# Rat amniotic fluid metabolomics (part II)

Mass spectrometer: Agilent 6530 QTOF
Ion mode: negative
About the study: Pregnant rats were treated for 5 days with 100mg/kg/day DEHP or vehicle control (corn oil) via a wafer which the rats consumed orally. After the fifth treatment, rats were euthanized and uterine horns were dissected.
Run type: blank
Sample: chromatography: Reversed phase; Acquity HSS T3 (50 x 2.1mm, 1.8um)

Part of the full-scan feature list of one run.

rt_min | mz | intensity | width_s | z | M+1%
0.48 | 174.956 | 1.1e5 | 5 | 1 | 4
0.48 | 304.914 | 6.1e4 | 3 | 1 | 6
0.48 | 434.872 | 2.9e4 | 3 | 1 | 9
0.49 | 418.895 | 7.4e4 | 3 | 1 | 22
0.49 | 548.852 | 2.6e4 | 3 | 1 | 25
0.50 | 288.936 | 1.5e5 | 4 | 1 | 17
0.50 | 402.917 | 9.4e4 | 3 | 1 | 33
0.50 | 532.875 | 3.7e4 | 3 | 1 | 34
0.50 | 516.898 | 2.6e4 | 3 | 1 | 49
0.50 | 262.931 | 1.6e4 | 4 | 1 | 29
0.51 | 272.959 | 1.8e5 | 4 | 1 | 29
0.51 | 386.939 | 2.7e4 | 3 | - | -
0.51 | 388.938 | 1.4e4 | 3 | 1 | 31
0.51 | 114.989 | 1.3e4 | 5 | 1 | 15
0.51 | 387.940 | 1.3e4 | 3 | - | -
0.51 | 158.978 | 1.3e5 | 5 | 1 | 15
0.51 | 470.904 | 2.4e4 | 2 | 1 | 35
0.51 | 486.882 | 1.7e4 | 2 | 1 | 27
0.52 | 424.911 | 2.8e4 | 2 | - | -
0.52 | 356.924 | 2.7e4 | 3 | 1 | 18
0.52 | 492.899 | 2.0e4 | 2 | - | -
0.52 | 340.946 | 1.5e4 | 2 | - | -
0.53 | 362.941 | 9.7e4 | 2 | 1 | 20
0.53 | 226.966 | 9.3e4 | 3 | 1 | 16
0.53 | 294.953 | 6.7e4 | 2 | 1 | 17
0.53 | 378.917 | 3.5e4 | 3 | - | -
0.53 | 242.943 | 3.1e4 | 3 | - | -
0.53 | 430.929 | 2.5e4 | 2 | - | -
0.53 | 310.930 | 2.4e4 | 2 | - | -
0.53 | 446.905 | 2.1e4 | 2 | - | -
0.53 | 560.886 | 1.6e4 | 2 | - | -
0.54 | 112.986 | 2.5e5 | 3 | 1 | 3
0.54 | 248.960 | 1.1e5 | 2 | - | -
0.54 | 316.948 | 7.7e4 | 2 | - | -
0.54 | 384.935 | 5.0e4 | 2 | - | -
0.54 | 180.973 | 4.4e4 | 3 | - | -
0.54 | 520.910 | 3.3e4 | 2 | - | -
0.54 | 514.893 | 2.3e4 | 2 | - | -
0.54 | 604.871 | 1.9e4 | 3 | - | -
0.54 | 332.922 | 1.5e4 | 2 | - | -
0.54 | 400.909 | 1.4e4 | 2 | - | -
0.54 | 740.844 | 1.1e4 | 2 | - | -
0.56 | 102.957 | 6.0e4 | 2 | - | -
0.56 | 238.931 | 2.8e4 | 2 | - | -
0.56 | 335.045 | 2.1e4 | 3 | 1 | 13
0.56 | 306.919 | 1.9e4 | 2 | - | -
0.56 | 291.083 | 1.9e4 | 2 | - | -
0.56 | 104.954 | 1.8e4 | 2 | - | -
0.56 | 313.065 | 1.8e4 | 2 | - | -
0.56 | 228.903 | 1.4e4 | 2 | - | -
0.56 | 357.030 | 1.2e4 | 2 | - | -
0.59 | 154.062 | 1.5e4 | 3 | - | -
0.59 | 278.829 | 1.1e4 | 4 | - | -
0.60 | 225.062 | 4.3e4 | 2 | - | -
0.69 | 963.190 | 1.3e4 | 5 | 1 | 41
0.70 | 627.112 | 7.7e4 | 2 | 1 | 23
0.70 | 527.041 | 2.9e4 | 2 | - | -
0.70 | 118.996 | 1.9e4 | 3 | - | -
0.70 | 841.134 | 1.1e4 | 3 | 1 | 29
0.71 | 506.062 | 1.3e4 | 2 | 1 | 27
0.71 | 941.209 | 6.2e4 | 9 | 1 | 35
0.71 | 957.181 | 2.2e4 | 10 | 1 | 36
0.73 | 919.225 | 1.1e5 | 9 | 1 | 34
0.76 | 935.200 | 2.9e4 | 9 | 1 | 34
0.81 | 459.075 | 4.3e4 | 13 | - | -
0.81 | 124.961 | 3.3e4 | 4 | - | -
0.81 | 628.112 | 1.1e4 | 7 | - | -
0.82 | 88.989 | 1.1e6 | 4 | 1 | 4
0.82 | 187.000 | 1.5e5 | 4 | 1 | 7
0.82 | 179.014 | 7.9e4 | 4 | 1 | 8
0.82 | 186.003 | 3.4e4 | 4 | - | -
0.82 | 126.959 | 1.2e4 | 4 | - | -
0.83 | 127.996 | 6.4e5 | 4 | - | -
0.83 | 257.035 | 3.2e4 | 3 | 1 | 13
0.83 | 218.024 | 2.0e4 | 3 | 1 | 9
0.83 | 240.006 | 1.6e4 | 4 | 1 | 11
0.83 | 643.082 | 1.4e4 | 7 | 1 | 24
0.84 | 163.970 | 1.3e4 | 4 | - | -
0.85 | 328.995 | 1.3e4 | 9 | 1 | 12
0.86 | 313.023 | 1.0e5 | 8 | 1 | 12
0.87 | 343.954 | 4.8e4 | 17 | 1 | 14
0.89 | 144.973 | 3.5e4 | 5 | - | -
0.89 | 173.946 | 2.5e4 | 5 | - | -
0.91 | 174.983 | 9.4e4 | 5 | 1 | 8
0.91 | 86.973 | 2.4e4 | 5 | 1 | 4
0.91 | 188.998 | 2.2e4 | 4 | - | -
0.91 | 118.996 | 1.1e4 | 5 | - | -
0.92 | 343.012 | 4.3e4 | 5 | - | -
0.93 | 114.966 | 1.1e4 | 3 | - | -
0.94 | 200.995 | 5.6e4 | 12 | 1 | 7
0.94 | 481.058 | 3.1e4 | 10 | 1 | 21
0.94 | 503.040 | 1.1e4 | 7 | 1 | 22
0.96 | 88.989 | 8.7e5 | 4 | 1 | 3
0.96 | 179.014 | 5.9e4 | 4 | - | -
0.96 | 278.992 | 3.6e4 | 8 | 1 | 11
0.96 | 112.986 | 1.5e4 | 4 | - | -
0.96 | 156.972 | 1.1e4 | 8 | - | -
0.97 | 671.080 | 1.3e4 | 6 | 1 | 28
0.98 | 335.008 | 7.0e5 | 5 | 1 | 13
0.98 | 166.979 | 6.6e5 | 6 | 1 | 7
0.98 | 356.991 | 9.1e4 | 5 | 1 | 14
0.98 | 649.097 | 3.9e4 | 5 | 1 | 26
0.98 | 547.010 | 1.2e4 | 4 | 1 | 21
0.99 | 264.947 | 1.4e4 | 6 | 1 | 10
1.00 | 190.978 | 6.0e5 | 5 | 1 | 6
1.00 | 359.007 | 2.8e4 | 4 | 1 | 14
1.00 | 110.971 | 1.6e4 | 5 | 1 | 6
1.01 | 380.991 | 4.0e4 | 4 | 1 | 15
1.01 | 224.937 | 1.1e4 | 9 | - | -
1.04 | 146.943 | 1.4e4 | 5 | - | -
1.05 | 313.024 | 2.9e4 | 5 | - | -
1.06 | 134.992 | 2.5e4 | 4 | 1 | 8
1.07 | 116.981 | 1.5e5 | 2 | 1 | 5
1.07 | 228.991 | 1.2e4 | 3 | - | -
1.07 | 174.937 | 1.1e4 | 2 | - | -
1.10 | 201.038 | 1.1e4 | 5 | - | -
1.10 | 335.047 | 1.0e4 | 12 | 1 | 14
1.11 | 146.983 | 1.0e4 | 12 | - | -
1.16 | 240.048 | 1.3e4 | 7 | 1 | 11
1.17 | 128.036 | 3.3e5 | 5 | - | -
1.17 | 129.036 | 2.3e4 | 5 | - | -
1.17 | 257.078 | 2.0e4 | 4 | 1 | 13
1.18 | 173.009 | 2.8e4 | 8 | - | -
1.18 | 372.105 | 1.9e4 | 6 | 1 | 20
1.18 | 185.994 | 1.6e4 | 6 | - | -
1.23 | 130.051 | 2.6e4 | 4 | 1 | 8
1.24 | 151.026 | 3.7e4 | 8 | 1 | 8
1.29 | 117.020 | 1.3e5 | 4 | 1 | 5
1.29 | 180.067 | 7.9e4 | 5 | 1 | 10
1.29 | 424.136 | 1.6e4 | 4 | 1 | 23
1.31 | 361.090 | 1.6e4 | 5 | 1 | 17
1.33 | 279.039 | 1.1e5 | 8 | 1 | 11
1.33 | 289.068 | 1.4e4 | 5 | 1 | 14
1.34 | 243.063 | 2.4e4 | 7 | 1 | 12
1.35 | 189.041 | 2.0e4 | 5 | 1 | 12
1.35 | 333.094 | 1.9e4 | 4 | 1 | 15
1.38 | 147.030 | 1.4e4 | 5 | - | -
1.40 | 151.026 | 2.2e4 | 5 | 1 | 7
1.44 | 232.029 | 1.4e4 | 5 | 1 | 18
1.45 | 188.004 | 1.9e4 | 8 | - | -
1.47 | 130.087 | 9.0e4 | 10 | 1 | 7
1.47 | 130.051 | 3.2e4 | 4 | 1 | 7
1.48 | 253.093 | 1.4e4 | 5 | 1 | 11
1.48 | 215.044 | 1.4e4 | 11 | - | -
1.48 | 203.050 | 1.1e4 | 6 | 1 | 11
1.50 | 197.068 | 2.0e4 | 10 | - | -
1.50 | 198.074 | 1.6e4 | 11 | - | -
1.57 | 171.027 | 1.4e4 | 28 | - | -
1.58 | 103.040 | 3.5e4 | 9 | 1 | 6
1.58 | 160.999 | 1.0e4 | 20 | - | -
1.60 | 161.987 | 4.2e4 | 14 | - | -
1.65 | 129.061 | 5.6e4 | 10 | - | -
1.67 | 326.088 | 1.6e4 | 15 | 1 | 19
1.76 | 286.072 | 1.5e4 | 5 | - | -
1.80 | 267.074 | 1.2e4 | 6 | 1 | 13
1.83 | 321.095 | 3.4e4 | 6 | 1 | 16
1.83 | 218.002 | 2.1e4 | 8 | - | -
1.83 | 196.020 | 1.3e4 | 8 | - | -
1.84 | 160.044 | 3.6e5 | 7 | 1 | 7
1.84 | 343.077 | 4.1e4 | 6 | - | -
1.84 | 228.031 | 2.7e4 | 8 | 1 | 11
1.85 | 182.046 | 3.8e4 | 7 | 1 | 10
1.95 | 204.981 | 2.1e4 | 7 | - | -
2.17 | 181.036 | 1.1e4 | 7 | - | -
2.20 | 115.040 | 7.4e4 | 14 | 1 | 6
2.22 | 326.088 | 3.9e4 | 4 | 1 | 16
2.34 | 174.956 | 1.1e4 | 32 | 1 | 5
2.39 | 230.013 | 4.6e4 | 18 | 1 | 12
2.40 | 165.042 | 1.8e4 | 8 | - | -
2.46 | 188.986 | 2.4e5 | 7 | 1 | 7
2.47 | 164.072 | 2.8e5 | 7 | - | -
2.47 | 351.132 | 1.9e4 | 7 | 1 | 24
2.47 | 222.030 | 1.1e4 | 9 | 1 | 13
2.48 | 232.059 | 4.2e4 | 9 | - | -
2.48 | 683.267 | 2.0e4 | 5 | 1 | 38
2.49 | 117.056 | 1.8e4 | 10 | 1 | 9
2.57 | 165.042 | 2.4e4 | 6 | 1 | 10
2.57 | 217.065 | 1.9e4 | 5 | 1 | 11
2.72 | 119.036 | 1.8e4 | 4 | 1 | 8
2.83 | 174.956 | 1.4e4 | 26 | - | -
2.92 | 966.001 | 1.9e4 | 7 | 1 | 26
2.98 | 172.991 | 3.2e5 | 6 | 1 | 7
2.98 | 368.972 | 1.1e4 | 5 | 1 | 17
2.99 | 117.056 | 1.4e4 | 10 | 1 | 7
3.11 | 174.963 | 1.4e4 | 5 | - | -
3.21 | 174.957 | 1.5e4 | 19 | - | -
3.28 | 212.002 | 2.4e5 | 6 | 1 | 10
3.28 | 279.989 | 1.4e4 | 6 | 1 | 12
3.33 | 218.996 | 1.3e4 | 6 | 1 | 10
3.47 | 257.100 | 2.6e4 | 3 | 1 | 11
3.47 | 185.043 | 1.3e4 | 11 | - | -
3.48 | 117.056 | 1.4e5 | 11 | 1 | 6
3.54 | 229.156 | 2.0e4 | 5 | 1 | 13
3.54 | 213.005 | 1.2e4 | 6 | - | -
3.55 | 571.285 | 3.8e4 | 5 | 1 | 30
3.57 | 203.083 | 4.4e5 | 6 | 1 | 12
3.57 | 407.173 | 1.0e5 | 5 | 1 | 28
3.57 | 429.155 | 4.6e4 | 6 | 1 | 28
3.57 | 239.059 | 1.8e4 | 6 | 1 | 18
3.57 | 261.041 | 1.7e4 | 8 | 1 | 15
